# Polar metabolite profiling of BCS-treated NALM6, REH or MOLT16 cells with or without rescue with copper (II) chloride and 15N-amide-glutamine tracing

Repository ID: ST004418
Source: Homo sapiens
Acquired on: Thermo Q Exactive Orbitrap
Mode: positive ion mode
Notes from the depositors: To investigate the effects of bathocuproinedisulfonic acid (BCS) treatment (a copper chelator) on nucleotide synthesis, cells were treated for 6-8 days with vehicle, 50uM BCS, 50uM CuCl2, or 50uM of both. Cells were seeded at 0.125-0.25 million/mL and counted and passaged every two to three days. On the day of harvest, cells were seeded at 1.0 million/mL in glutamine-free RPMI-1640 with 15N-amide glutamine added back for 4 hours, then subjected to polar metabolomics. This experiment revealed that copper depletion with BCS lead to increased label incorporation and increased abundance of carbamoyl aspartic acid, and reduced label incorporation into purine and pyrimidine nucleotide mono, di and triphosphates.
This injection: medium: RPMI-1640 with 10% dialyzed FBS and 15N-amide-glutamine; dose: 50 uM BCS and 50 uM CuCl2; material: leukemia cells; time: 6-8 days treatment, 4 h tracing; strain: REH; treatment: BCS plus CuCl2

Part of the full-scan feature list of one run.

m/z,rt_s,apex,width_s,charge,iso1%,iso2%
158.068,378,6.0e5,22,-,-,-
124.083,378,3.4e5,16,-,-,-
200.002,378,2.0e5,10,-,-,-
202.017,378,1.7e5,7,-,-,-
243.043,378,1.3e5,20,-,-,-
329.004,378,7.6e4,97,-,-,-
120.061,378,7.1e4,16,-,-,-
97.040,378,7.0e4,10,-,-,-
140.044,379,1.8e5,25,-,-,-
135.028,379,1.0e5,19,-,-,-
134.118,379,9.7e4,29,-,-,-
406.015,379,7.3e4,9,-,-,-
516.038,381,5.4e5,34,1,24,-
548.011,381,3.0e5,17,-,-,-
135.081,381,2.4e5,103,-,-,-
199.072,381,8.6e4,47,-,-,-
398.976,381,7.9e4,32,-,-,-
172.067,381,7.7e4,19,-,-,-
255.098,381,6.8e4,7,-,-,-
156.067,382,1.1e5,13,-,-,-
131.034,382,9.6e4,34,-,-,-
345.085,382,7.6e4,45,-,-,-
143.082,384,5.5e5,61,-,-,-
72.044,384,2.7e5,48,-,-,-
319.064,385,5.2e5,38,1,16,-
217.082,385,3.7e5,44,-,-,-
130.159,385,2.3e5,28,-,-,-
272.123,385,8.2e4,20,-,-,-
233.084,385,6.8e4,20,-,-,-
217.045,387,3.1e5,15,-,-,-
428.083,387,3.0e5,10,-,-,-
276.070,387,2.7e5,33,-,-,-
256.056,387,2.5e5,13,-,-,-
189.087,387,2.4e5,28,-,-,-
335.014,387,1.8e5,70,-,-,-
317.096,387,1.8e5,28,-,-,-
191.093,387,1.7e5,6,-,-,-
209.103,387,1.6e5,16,-,-,-
320.077,387,1.5e5,41,-,-,-
445.108,387,1.4e5,77,-,-,-
167.155,387,1.3e5,35,-,-,-
459.974,387,1.2e5,61,-,-,-
352.016,387,1.2e5,83,-,-,-
210.061,387,1.2e5,39,-,-,-
135.067,387,1.2e5,6,-,-,-
164.067,387,7.8e4,19,-,-,-
245.193,387,7.5e4,23,-,-,-
102.059,387,7.2e4,9,-,-,-
276.195,387,6.9e4,31,-,-,-
120.056,388,7.6e4,15,-,-,-
331.112,391,8.0e4,35,-,-,-
142.123,391,7.2e4,25,-,-,-
232.081,392,7.8e5,35,-,-,-
434.934,392,6.7e5,74,1,20,17
214.071,392,5.5e5,32,-,-,-
385.069,392,1.4e5,79,-,-,-
90.547,392,1.3e5,9,-,-,-
818.927,392,1.0e5,35,-,-,-
414.034,392,9.4e4,9,-,-,-
170.118,392,7.3e4,54,-,-,-
431.092,392,7.0e4,16,-,-,-
212.056,394,3.2e5,26,-,-,-
262.091,394,3.0e5,44,-,-,-
243.043,394,8.7e4,22,-,-,-
194.045,394,7.9e4,46,-,-,-
258.060,394,7.4e4,31,-,-,-
194.118,394,7.1e4,15,-,-,-
99.075,398,6.9e5,13,-,-,-
139.074,398,6.7e5,6,-,-,-
119.082,398,6.6e5,38,-,-,-
351.009,398,3.9e5,74,-,-,-
97.064,398,2.2e5,7,-,-,-
225.087,398,2.1e5,25,-,-,-
155.048,398,1.9e5,16,-,-,-
99.068,398,1.8e5,7,-,-,-
152.057,398,1.5e5,18,-,-,-
72.068,398,1.4e5,23,-,-,-
96.056,398,9.1e4,37,-,-,-
107.061,398,8.6e4,19,-,-,-
102.091,398,8.3e4,68,-,-,-
164.101,398,8.0e4,34,-,-,-
120.056,398,7.8e4,25,-,-,-
313.142,398,7.1e4,37,-,-,-
153.114,400,7.7e5,9,-,-,-
177.087,400,1.8e5,19,-,-,-
380.090,400,1.5e5,20,-,-,-
218.066,400,1.2e5,21,-,-,-
327.007,400,1.0e5,60,-,-,-
169.145,400,1.0e5,29,-,-,-
219.135,400,7.5e4,38,-,-,-
180.051,400,6.9e4,10,-,-,-
146.118,401,7.5e5,13,-,-,-
202.017,401,1.1e5,23,-,-,-
120.045,401,7.2e4,40,-,-,-
146.045,406,3.4e5,19,-,-,-
197.056,406,1.5e5,56,-,-,-
128.143,406,1.1e5,53,-,-,-
100.063,407,7.5e5,26,-,-,-
124.092,407,5.5e5,22,-,-,-
124.093,407,2.3e5,13,-,-,-
